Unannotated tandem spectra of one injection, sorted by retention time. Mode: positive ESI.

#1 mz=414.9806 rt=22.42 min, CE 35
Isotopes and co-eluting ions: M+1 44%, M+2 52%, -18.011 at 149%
70.0939 : 21
75.8930 : 21
75.8955 : 21
119.0857 : 100
127.1171 : 23
165.8770 : 24
194.2104 : 23
215.8726 : 23
220.0250 : 43
220.0371 : 53
251.9805 : 64
254.9743 : 29
274.9605 : 29
283.1943 : 26

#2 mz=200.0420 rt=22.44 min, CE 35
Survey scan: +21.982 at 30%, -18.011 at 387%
93.0543 : 11
132.9658 : 13
134.9633 : 14
134.9989 : 20
135.9995 : 36
150.9763 : 35
152.9736 : 19
154.0105 : 62
159.0159 : 58
168.9867 : 16
174.9847 : 17
176.9515 : 19
176.9801 : 58
176.9884 : 21
177.0262 : 100
194.9864 : 56
200.0420 : 11

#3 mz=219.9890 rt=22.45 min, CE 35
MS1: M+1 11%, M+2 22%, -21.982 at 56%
62.9825 : 4
152.9651 : 7
161.0961 : 100
170.9754 : 19
178.9630 : 16
196.9737 : 52
203.1063 : 7
219.9887 : 4

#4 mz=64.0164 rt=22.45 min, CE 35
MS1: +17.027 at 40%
55.4658 : 100

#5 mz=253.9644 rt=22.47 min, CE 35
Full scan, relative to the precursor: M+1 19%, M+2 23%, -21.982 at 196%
212.9384 : 85
219.2597 : 12
230.9487 : 100
248.9469 : 21
253.9647 : 11

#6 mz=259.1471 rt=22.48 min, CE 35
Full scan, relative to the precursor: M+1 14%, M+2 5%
57.0450 : 11
127.0448 : 9
149.0209 : 11
175.1119 : 16
194.9772 : 11
209.9676 : 27
212.9762 : 100
212.9886 : 83
214.9355 : 9
217.1582 : 17
218.8471 : 16
218.8593 : 20
230.9326 : 17
230.9643 : 12
230.9870 : 11
230.9988 : 16
235.9707 : 27
235.9921 : 99
236.0048 : 42
253.9691 : 17
254.0153 : 10

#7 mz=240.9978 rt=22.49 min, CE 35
125.1075 : 12
132.9659 : 6
150.9764 : 15
168.9871 : 4
171.1125 : 21
173.9925 : 12
193.9904 : 4
194.9868 : 100
209.9678 : 4
210.9996 : 5
212.0010 : 4
212.9881 : 47
212.9979 : 100
214.9365 : 7
215.8136 : 17
216.9694 : 4
217.9697 : 46
218.0029 : 45
230.9985 : 15
232.9463 : 6
235.9708 : 11
236.0039 : 9
236.0148 : 41

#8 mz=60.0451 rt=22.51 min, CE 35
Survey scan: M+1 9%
60.0452 : 100
60.0815 : 1

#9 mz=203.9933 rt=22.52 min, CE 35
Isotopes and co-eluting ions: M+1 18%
136.9496 : 5
136.9873 : 4
154.9981 : 100
160.0033 : 5
162.9294 : 4
173.0088 : 25
178.0141 : 65

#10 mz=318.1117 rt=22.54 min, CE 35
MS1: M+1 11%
128.0558 : 4
201.0065 : 5
216.8436 : 15
219.0174 : 10
230.0336 : 10
248.0435 : 37
254.0331 : 26
268.0496 : 6
268.9460 : 5
270.0643 : 18
272.0430 : 16
272.0795 : 12
286.0597 : 6
288.0746 : 16
290.0904 : 79
292.9229 : 6
294.9370 : 12
295.0958 : 63
313.1063 : 100
318.1122 : 8

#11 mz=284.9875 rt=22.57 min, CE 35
66.9420 : 23
66.9512 : 20
105.9359 : 21
127.1516 : 21
128.9535 : 98
148.0217 : 23
173.9925 : 38
211.8940 : 22
212.9886 : 25
214.9710 : 26
219.1000 : 100
256.9837 : 26
258.9476 : 44
265.2022 : 21

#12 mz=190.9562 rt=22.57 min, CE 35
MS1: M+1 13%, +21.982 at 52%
99.1243 : 6
101.9320 : 5
116.0706 : 7
122.8473 : 5
135.1171 : 5
171.9540 : 5
190.9566 : 100

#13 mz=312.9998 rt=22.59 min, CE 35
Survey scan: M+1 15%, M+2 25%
58.0885 : 13
91.0547 : 100
134.9989 : 24
142.0925 : 13
149.0238 : 34
153.0096 : 39
158.0149 : 50
176.0253 : 75
181.0305 : 16
193.1336 : 17
196.9844 : 23
199.0418 : 24
220.2480 : 48
271.9299 : 30
286.9062 : 52
289.9402 : 53
304.9169 : 61

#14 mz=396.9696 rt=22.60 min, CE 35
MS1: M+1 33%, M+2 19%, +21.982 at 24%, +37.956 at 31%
82.9219 : 48
132.9127 : 41
181.9882 : 44
192.9898 : 66
216.0054 : 100
234.0161 : 55
263.1898 : 38
306.7323 : 38
326.8861 : 77
370.8983 : 89

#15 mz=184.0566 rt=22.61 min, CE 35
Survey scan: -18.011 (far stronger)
110.8740 : 5
117.0511 : 35
118.0350 : 20
135.0613 : 29
136.0454 : 25
136.9963 : 31
137.9972 : 78
138.0431 : 8
143.0301 : 22
143.0486 : 13
155.0067 : 35
156.0077 : 100
161.0134 : 28
161.0409 : 48
161.0589 : 13
168.7938 : 5
178.0229 : 15
178.9337 : 7
179.0238 : 46
179.0512 : 21

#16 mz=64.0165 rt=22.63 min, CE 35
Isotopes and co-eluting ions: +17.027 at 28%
52.9802 : 78
57.2244 : 100
58.0057 : 81

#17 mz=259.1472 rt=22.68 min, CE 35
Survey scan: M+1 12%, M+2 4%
85.8804 : 10
135.9080 : 9
145.0356 : 9
149.8410 : 7
194.9787 : 9
209.9678 : 26
212.9760 : 83
212.9886 : 100
217.1590 : 9
217.9938 : 14
220.2300 : 29
230.9332 : 14
230.9991 : 18
234.9717 : 12
235.9718 : 16
235.9919 : 70
236.0046 : 60
248.9445 : 11
253.9684 : 12
253.9830 : 11
254.0150 : 16

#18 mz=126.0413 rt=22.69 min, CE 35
67.0121 : 17
85.0516 : 56
101.0255 : 83
101.0482 : 17
102.0225 : 100
103.0256 : 69
119.0360 : 40
120.0329 : 76
121.0152 : 92
121.0361 : 55

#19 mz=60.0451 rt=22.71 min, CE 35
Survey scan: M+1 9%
60.0451 : 100
60.0815 : 1

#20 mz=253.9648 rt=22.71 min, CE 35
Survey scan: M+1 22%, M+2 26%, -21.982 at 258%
212.9384 : 77
225.7639 : 5
230.9489 : 100
248.9467 : 23
253.9647 : 9

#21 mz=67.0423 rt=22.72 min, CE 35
53.5169 : 82
59.2873 : 100

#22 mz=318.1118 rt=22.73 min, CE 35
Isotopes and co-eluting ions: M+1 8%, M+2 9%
128.0555 : 4
219.0170 : 9
230.0332 : 11
248.0435 : 45
254.0329 : 23
268.0482 : 9
268.9453 : 6
270.0646 : 16
272.0436 : 12
272.0797 : 19
286.0586 : 4
288.0750 : 17
290.0903 : 80
292.9229 : 5
294.9352 : 12
295.0956 : 73
313.0858 : 5
313.1063 : 100
318.1122 : 12

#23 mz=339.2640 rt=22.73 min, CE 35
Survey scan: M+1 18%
51.9883 : 15
83.0860 : 15
112.9522 : 15
127.1291 : 15
161.0960 : 38
203.1067 : 16
216.1295 : 61
216.1430 : 44
234.1852 : 45
266.9571 : 35
271.9299 : 25
276.1961 : 100
282.9339 : 19
286.9063 : 29
289.9404 : 54
290.9347 : 16
294.9099 : 22
304.9173 : 34
312.8876 : 22
312.9091 : 63
313.9084 : 20
330.8956 : 14

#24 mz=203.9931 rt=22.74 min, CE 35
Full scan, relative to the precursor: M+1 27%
136.9877 : 7
154.9981 : 100
160.0035 : 5
173.0087 : 27
178.0141 : 70
180.9088 : 5

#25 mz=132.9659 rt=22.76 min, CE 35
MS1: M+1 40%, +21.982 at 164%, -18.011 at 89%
72.0813 : 100
72.8750 : 43
72.8993 : 43
83.1003 : 38

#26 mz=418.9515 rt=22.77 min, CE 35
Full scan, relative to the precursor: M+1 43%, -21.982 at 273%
69.9973 : 84
91.0744 : 79
238.9999 : 90
247.7372 : 86
311.7895 : 86
372.9695 : 90
396.0455 : 100

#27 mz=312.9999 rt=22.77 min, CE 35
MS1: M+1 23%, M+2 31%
62.0271 : 18
73.0603 : 27
79.8706 : 22
91.0547 : 84
134.9988 : 28
149.0234 : 48
153.0097 : 34
158.0148 : 84
159.0042 : 24
176.0253 : 91
181.0314 : 26
199.0415 : 28
203.1521 : 19
205.9779 : 19
220.2379 : 81
222.9542 : 18
271.9296 : 54
286.9067 : 100
289.9398 : 75
304.9165 : 75

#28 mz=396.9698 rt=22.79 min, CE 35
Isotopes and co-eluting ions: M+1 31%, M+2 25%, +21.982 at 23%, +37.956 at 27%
60.9093 : 33
62.9137 : 32
117.0292 : 35
138.8910 : 39
211.0000 : 67
216.0051 : 80
229.8188 : 34
234.0152 : 38
290.2413 : 37
326.8851 : 54
370.8976 : 100
381.1928 : 31

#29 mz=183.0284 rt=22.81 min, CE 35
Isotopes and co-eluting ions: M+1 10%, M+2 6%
136.9963 : 75
154.0102 : 4
155.0067 : 100
160.0122 : 26
178.0228 : 48

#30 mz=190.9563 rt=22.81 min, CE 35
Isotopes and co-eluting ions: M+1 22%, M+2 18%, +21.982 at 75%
76.0420 : 4
118.9781 : 4
155.1373 : 4
166.2147 : 3
190.9564 : 100

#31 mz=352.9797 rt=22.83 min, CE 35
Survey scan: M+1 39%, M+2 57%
78.8840 : 23
143.0770 : 21
155.1391 : 22
192.9896 : 100
210.9995 : 65
216.0055 : 92
218.9109 : 94
234.0162 : 75
239.0212 : 27
326.8848 : 32
329.2660 : 24

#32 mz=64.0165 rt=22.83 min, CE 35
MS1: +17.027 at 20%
61.4410 : 100

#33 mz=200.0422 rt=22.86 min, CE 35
74.0971 : 13
84.9662 : 10
132.9659 : 21
134.0126 : 10
134.9990 : 18
135.9998 : 51
150.9765 : 60
152.9738 : 11
153.0093 : 17
154.0103 : 63
158.9783 : 15
159.0158 : 55
168.9869 : 13
176.9515 : 26
176.9804 : 87
176.9889 : 22
177.0263 : 100
181.9598 : 10
194.9868 : 61

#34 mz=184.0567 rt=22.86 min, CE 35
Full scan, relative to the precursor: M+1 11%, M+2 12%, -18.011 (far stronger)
66.9703 : 5
67.0519 : 5
72.9001 : 6
87.0194 : 5
100.0245 : 6
100.9818 : 5
101.9505 : 5
117.0512 : 33
118.0352 : 25
119.9875 : 6
135.0615 : 23
135.9996 : 7
136.0455 : 26
136.9964 : 29
137.9972 : 97
141.0508 : 5
143.0302 : 21
143.0483 : 14
155.0069 : 43
156.0078 : 100
160.0125 : 7
160.9232 : 7
161.0132 : 36
161.0407 : 49
161.0588 : 15
178.0231 : 16
178.9340 : 9
179.0239 : 50
179.0511 : 22
184.0565 : 6

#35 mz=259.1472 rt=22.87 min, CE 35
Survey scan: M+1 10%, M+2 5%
194.9777 : 9
203.9379 : 7
209.9681 : 20
212.9656 : 9
212.9762 : 62
212.9886 : 100
215.1106 : 8
217.9941 : 11
218.8538 : 14
218.8660 : 21
230.9635 : 10
230.9993 : 23
235.9714 : 12
235.9920 : 52
236.0048 : 48
248.9424 : 10
253.9687 : 15
254.0148 : 8

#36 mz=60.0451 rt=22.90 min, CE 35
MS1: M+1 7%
60.0452 : 100
60.0816 : 1

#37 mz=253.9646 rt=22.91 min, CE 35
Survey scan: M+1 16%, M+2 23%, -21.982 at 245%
212.9384 : 91
230.9488 : 100
248.9466 : 34
253.9646 : 12

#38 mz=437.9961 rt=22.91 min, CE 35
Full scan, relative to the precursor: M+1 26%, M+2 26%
60.0713 : 17
66.9249 : 19
74.9453 : 17
154.1993 : 15
256.0704 : 18
274.9597 : 100
276.9650 : 17
327.3080 : 19

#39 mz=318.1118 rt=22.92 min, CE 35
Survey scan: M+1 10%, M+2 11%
201.0069 : 6
214.8624 : 20
219.0171 : 5
230.0331 : 12
248.0437 : 48
254.0330 : 27
268.0492 : 8
268.9464 : 6
270.0644 : 22
272.0439 : 16
272.0797 : 15
286.0596 : 8
288.0752 : 14
290.0905 : 79
294.9360 : 13
295.0959 : 72
301.9995 : 4
313.1064 : 100
318.1128 : 8

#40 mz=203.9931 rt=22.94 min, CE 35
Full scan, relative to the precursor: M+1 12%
136.9878 : 7
154.9981 : 100
160.0037 : 6
173.0088 : 31
178.0141 : 62
180.9770 : 4
198.9890 : 5

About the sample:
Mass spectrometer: Q Exactive
Preparation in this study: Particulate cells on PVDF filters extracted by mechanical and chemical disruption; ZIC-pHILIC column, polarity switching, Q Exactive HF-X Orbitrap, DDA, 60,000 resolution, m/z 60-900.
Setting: Puget Sound seawater, 8 m depth, summer
Treatment: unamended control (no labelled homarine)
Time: 0 hours
Material: marine particulate matter on filter
Latitude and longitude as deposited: 48.15 N, 123.01 W
Method: HILIC positive mode DDA
Data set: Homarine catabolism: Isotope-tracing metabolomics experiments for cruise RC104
